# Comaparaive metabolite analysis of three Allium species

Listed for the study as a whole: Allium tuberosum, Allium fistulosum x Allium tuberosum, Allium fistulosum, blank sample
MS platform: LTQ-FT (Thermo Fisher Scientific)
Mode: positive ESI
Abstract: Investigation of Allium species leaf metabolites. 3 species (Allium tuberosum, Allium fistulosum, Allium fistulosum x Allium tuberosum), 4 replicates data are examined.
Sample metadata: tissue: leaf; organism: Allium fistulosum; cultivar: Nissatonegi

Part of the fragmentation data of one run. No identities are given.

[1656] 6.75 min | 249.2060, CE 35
101.0609[5]  115.0524[29]  117.0830[13]  173.0007[100]
175.0993[8]  205.0944[4]  230.9625[11]

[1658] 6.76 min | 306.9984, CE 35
143.0321[26]  144.1127[24]  219.0016[5]  244.1168[7]
246.9005[7]  253.9529[6]  261.0247[100]  263.0377[6]
265.7571[13]  274.9840[84]  276.9390[29]  279.0073[11]
292.0201[5]  297.8067[5]

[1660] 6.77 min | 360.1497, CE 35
145.0049[4]  163.0945[5]  180.0575[4]  198.0279[4]
276.8174[6]  289.1207[13]  306.8950[10]  324.3231[27]
324.9771[100]  341.7169[7]  342.7005[74]

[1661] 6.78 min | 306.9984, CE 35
144.1033[25]  244.1935[7]  246.9583[8]  260.9709[100]
266.0494[5]  274.9251[84]  277.1114[20]  278.9421[11]
289.2281[13]

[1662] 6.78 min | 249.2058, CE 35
100.9527[7]  114.9964[33]  117.1364[11]  173.0183[100]
175.0222[11]  205.0851[8]  230.9781[15]

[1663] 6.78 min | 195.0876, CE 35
138.0424[100]

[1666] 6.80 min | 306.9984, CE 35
143.0287[26]  144.0598[19]  145.1245[6]  241.0171[5]
244.0050[9]  246.9164[10]  260.0049[5]  261.0939[100]
263.1604[4]  265.8927[19]  274.8977[91]  277.0171[25]
278.9005[16]  289.2893[12]

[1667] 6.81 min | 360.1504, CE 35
145.0215[5]  180.1809[5]  197.9951[5]  276.8630[6]
288.9871[12]  306.7917[12]  324.1003[19]  324.7941[100]
341.6908[8]  342.2967[10]  342.9308[57]

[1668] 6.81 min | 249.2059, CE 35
101.0126[5]  115.0636[31]  117.0671[13]  173.1215[100]
174.9826[7]  205.0849[6]  231.0391[13]

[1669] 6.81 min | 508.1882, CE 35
149.0324[11]  166.9371[10]  207.0824[8]  222.9853[33]
281.1754[16]  296.9664[53]  355.0655[5]  370.9511[98]
401.8956[4]  444.8742[100]  461.5074[8]  462.4770[69]

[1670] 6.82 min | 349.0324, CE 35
231.9690[17]  242.9297[59]  260.9944[19]  267.1348[10]
275.3133[17]  289.0030[32]  291.0177[12]  303.1100[49]
305.0645[27]  306.8638[9]  313.2475[11]  330.9370[100]
332.8949[11]  339.2899[16]

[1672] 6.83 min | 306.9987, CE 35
219.1335[6]  222.9689[5]  241.0049[4]  246.9503[7]
260.9258[100]  265.2493[5]  266.0660[4]  275.0522[88]
277.0248[13]  278.9234[9]  288.2919[8]  289.1389[14]
297.1824[4]

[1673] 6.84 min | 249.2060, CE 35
101.0702[7]  115.0024[33]  117.1034[12]  148.0709[4]
173.0386[100]  175.1390[7]  205.0766[7]  231.0857[20]

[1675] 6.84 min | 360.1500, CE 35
145.1755[8]  162.8270[13]  180.2262[5]  289.1622[9]
307.0692[9]  319.1211[10]  323.2414[5]  324.0864[22]
324.8833[100]  329.0636[4]  332.0565[5]  341.3222[6]
342.2342[32]  342.9832[43]

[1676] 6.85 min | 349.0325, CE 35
215.9812[18]  242.9607[100]  259.1858[11]  275.2412[19]
288.2964[14]  291.1207[15]  300.2887[20]  302.1991[57]
303.0801[92]  304.0211[34]  312.0894[14]  313.3523[17]
318.9036[24]  331.1787[84]

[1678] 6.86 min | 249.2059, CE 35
115.0067[35]  117.0682[11]  148.0733[5]  173.0913[100]
175.0163[8]  205.1185[5]  231.1362[21]

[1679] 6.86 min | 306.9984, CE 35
232.8759[5]  246.8920[8]  250.9743[5]  260.9897[100]
266.0366[4]  274.8974[96]  277.1010[16]  279.0331[8]
288.1861[4]  289.0535[10]

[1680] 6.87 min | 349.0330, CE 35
232.0617[13]  242.9369[89]  261.2292[13]  288.9077[17]
300.9261[13]  302.1385[15]  303.1792[33]  304.8165[12]
316.0594[12]  318.9162[18]  320.8487[22]  321.9731[14]
331.1230[100]  334.0895[13]

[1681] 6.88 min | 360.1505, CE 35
127.0540[10]  163.1443[14]  252.1523[6]  283.1632[6]
288.8874[12]  305.7216[7]  306.7100[25]  322.9730[6]
324.7873[100]  329.0895[11]  332.9198[6]  341.7207[31]
342.9504[62]  345.1414[7]

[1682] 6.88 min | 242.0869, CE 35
171.1036[16]  185.1325[36]  185.8849[14]  197.8612[18]
201.0078[25]  204.0090[57]  207.0856[14]  210.0554[100]
211.9794[34]  213.9859[16]  214.9279[31]  218.9236[95]
224.0150[70]  224.9987[39]

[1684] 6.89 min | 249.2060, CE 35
101.0013[8]  117.1108[11]  148.0510[10]  173.0224[100]
175.0636[7]  205.0926[4]  231.0214[33]

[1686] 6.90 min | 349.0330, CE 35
215.8391[17]  231.9472[82]  242.9611[78]  260.9434[23]
285.1738[19]  288.9843[18]  291.0230[23]  302.0957[17]
303.3026[77]  305.2291[15]  321.0540[16]  330.2579[30]
331.0212[100]  339.9722[45]

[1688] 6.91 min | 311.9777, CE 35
176.9468[5]  204.0130[18]  206.1504[6]  210.1550[4]
211.1763[5]  246.1006[51]  247.0686[7]  248.0460[29]
249.0173[5]  269.8281[28]  283.9837[100]  293.1841[7]
294.1166[12]

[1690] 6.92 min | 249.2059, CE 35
115.0754[39]  117.0236[18]  148.1702[6]  173.1413[100]
175.1696[6]  231.0063[31]

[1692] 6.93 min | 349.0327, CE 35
216.1928[49]  217.1734[21]  232.0464[71]  243.0490[71]
246.7776[21]  261.1850[30]  275.0997[39]  302.0458[38]
303.1282[59]  303.9891[37]  304.8564[22]  330.2444[37]
331.1294[100]  339.7071[38]

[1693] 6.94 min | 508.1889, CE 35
149.0538[10]  166.8941[7]  207.0807[11]  223.1782[32]
281.1315[21]  297.0169[41]  346.1577[5]  355.0399[6]
370.9885[66]  429.0744[4]  444.9290[100]  462.4664[53]

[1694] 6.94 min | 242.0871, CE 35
80.8976[17]  120.9625[19]  176.2238[27]  196.1979[41]
200.0035[26]  201.0248[87]  204.2442[56]  209.9762[84]
214.0898[95]  215.1230[20]  223.1838[40]  224.2190[100]
225.1143[32]  226.8880[48]

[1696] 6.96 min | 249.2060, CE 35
101.0238[5]  115.0486[33]  117.0951[12]  148.1249[4]
173.0814[100]  174.9985[6]  231.1483[14]

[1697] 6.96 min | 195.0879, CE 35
138.0892[100]

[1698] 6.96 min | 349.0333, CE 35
216.0546[100]  217.0035[31]  231.0110[9]  232.0177[24]
246.8078[40]  258.0191[12]  259.0948[16]  291.0970[9]
302.0535[19]  303.0746[8]  303.9430[14]  321.0220[11]
330.1847[84]  331.0680[44]

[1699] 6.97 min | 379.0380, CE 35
309.9650[29]  310.9567[100]

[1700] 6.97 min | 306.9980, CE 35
175.0499[7]  189.0248[28]  205.0405[42]  217.0236[11]
218.9578[100]  246.9763[32]  258.9067[8]  260.9532[52]
263.0646[6]  274.9988[54]  277.0369[16]  278.9371[50]
288.3098[9]  289.0990[18]

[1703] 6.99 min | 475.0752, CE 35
323.1017[9]  439.0182[100]  456.9470[6]

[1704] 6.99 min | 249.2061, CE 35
101.0870[10]  115.1326[27]  117.1333[10]  173.0738[100]
175.0414[6]  203.0913[7]  204.9529[4]  231.0155[50]
232.1753[6]

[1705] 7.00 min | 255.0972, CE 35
123.0821[100]  237.0709[9]

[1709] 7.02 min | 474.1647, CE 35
312.0830[26]  323.1332[25]  340.1057[21]  341.3348[49]
358.1422[25]  359.2517[96]  376.2005[24]  377.1305[33]
410.0521[29]  429.2890[40]  439.1065[24]  455.4599[48]
456.2206[100]  457.2587[38]

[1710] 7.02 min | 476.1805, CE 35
178.0781[57]  228.0219[7]  246.2145[13]  299.1108[19]
324.1060[15]  360.0377[11]  361.2578[9]  385.9944[100]
418.0216[8]  440.1721[23]  441.1750[8]  457.4467[25]
458.3216[64]  459.2646[18]

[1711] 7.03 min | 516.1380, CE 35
178.0103[100]  381.9634[11]  383.0502[5]  400.1367[6]
401.2285[17]  497.5467[7]  498.3737[9]  499.3957[9]

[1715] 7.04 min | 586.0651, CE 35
244.2364[8]  318.7462[20]  323.3443[7]  358.3163[8]
371.7400[7]  372.8784[10]  374.0077[10]  408.3978[52]
409.0921[100]  436.0141[10]  541.4982[9]  567.4027[27]
568.3539[18]  569.4986[7]

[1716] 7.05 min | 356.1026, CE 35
178.1741[7]  178.9828[8]  194.1035[5]  266.9860[53]
268.0237[100]  284.8889[11]  285.9460[9]  332.1052[5]
338.0722[22]  340.2649[8]

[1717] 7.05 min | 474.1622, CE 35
178.0819[100]  323.0584[20]  340.1204[34]  358.1558[30]
359.1808[66]  377.1862[27]  383.9728[43]  385.7512[39]
406.6831[27]  413.9624[20]  428.9757[22]  438.1314[22]
456.1125[87]  457.1188[31]

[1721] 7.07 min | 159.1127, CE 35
71.0876[4]  85.1142[6]  97.0572[10]  113.0478[10]
114.0806[14]  115.0994[100]  116.0719[8]  116.9546[31]
121.8636[10]  127.0602[14]  128.9286[23]  131.0498[68]
141.0416[94]

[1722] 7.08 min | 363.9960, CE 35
186.0047[5]  230.0465[11]  255.9263[9]  257.8607[8]
273.9723[39]  301.9850[10]  304.1146[39]  315.8876[7]
319.9350[100]  329.1440[10]  333.9379[10]  346.1244[28]
347.0198[12]

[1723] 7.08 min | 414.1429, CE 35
255.7749[13]  278.9901[22]  279.9540[100]  290.7262[13]
325.7617[17]  327.1302[21]  336.0693[15]  339.8026[17]
346.4196[25]  355.9638[16]  382.7159[18]  384.1205[49]
396.0700[75]  411.1130[11]

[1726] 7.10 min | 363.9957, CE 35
213.9560[4]  229.9791[11]  256.0326[8]  257.9660[7]
274.0899[21]  301.9383[11]  304.0017[33]  315.9252[7]
319.8999[100]  329.1385[4]  333.9547[5]  346.0629[19]
347.0196[9]

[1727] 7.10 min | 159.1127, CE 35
97.0341[26]  103.1208[21]  114.0500[11]  115.0700[97]
116.0722[27]  117.0713[24]  129.0629[13]  131.0614[83]
132.8934[6]  136.0551[6]  141.0256[100]

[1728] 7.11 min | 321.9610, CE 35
277.9741[100]

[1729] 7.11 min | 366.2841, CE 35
173.1649[5]  248.9931[100]  275.9769[74]  305.9710[11]
323.1736[4]  347.8814[9]

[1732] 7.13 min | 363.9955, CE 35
230.0853[9]  255.8851[10]  257.9253[6]  274.0590[15]
301.9427[6]  303.9936[32]  315.9337[6]  319.9984[100]
333.9280[8]  345.9841[15]  347.0555[6]

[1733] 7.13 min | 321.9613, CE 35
277.9811[100]

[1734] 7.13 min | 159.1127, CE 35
72.0627[5]  77.0472[9]  97.0339[17]  99.0947[5]
114.1359[5]  115.0836[100]  116.1372[6]  117.9767[14]
129.0237[10]  131.0610[57]  141.0576[83]

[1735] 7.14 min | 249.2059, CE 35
101.0003[6]  114.9908[30]  117.0996[13]  173.0372[100]
175.0144[8]  203.0268[5]  205.0886[4]  230.9517[17]

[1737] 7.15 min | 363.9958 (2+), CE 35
230.0327[8]  256.0652[8]  274.0210[13]  301.9635[6]
303.9468[25]  315.8083[5]  319.9850[100]  334.0189[6]
346.0392[14]  347.1389[5]

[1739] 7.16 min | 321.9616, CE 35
277.9277[100]

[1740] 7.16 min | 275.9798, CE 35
170.1094[4]  185.9514[26]  203.1374[10]  204.0192[79]
213.9767[9]  229.9221[100]  232.0260[12]  233.9181[4]
239.7354[5]  245.9956[4]  247.9738[8]  257.2045[14]
257.8788[40]

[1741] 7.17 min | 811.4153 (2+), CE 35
665.8169[7]  666.5591[10]  680.0435[46]  681.0002[11]
722.3387[7]  736.5674[100]  737.5232[19]  787.8132[8]
788.5295[13]  793.5220[7]  801.7177[7]  1065.4452[8]
1164.5481[16]  1165.5472[12]

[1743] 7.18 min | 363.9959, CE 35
186.0713[5]  229.9453[11]  255.9832[11]  258.0791[7]
273.9406[13]  302.0362[11]  304.0274[34]  316.0225[4]
320.0518[100]  333.8968[9]  346.1490[20]  347.0746[10]

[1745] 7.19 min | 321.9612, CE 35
277.9553[100]

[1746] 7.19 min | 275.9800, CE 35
147.1609[6]  176.1377[6]  185.9876[23]  203.1671[51]
204.0520[94]  213.8878[11]  216.0492[5]  229.9474[100]
231.9916[13]  233.8348[7]  235.0552[4]  245.9693[6]
248.1248[7]  258.0709[26]

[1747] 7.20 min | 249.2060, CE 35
101.0806[6]  117.1055[15]  173.0249[100]  175.0923[9]
230.9447[11]
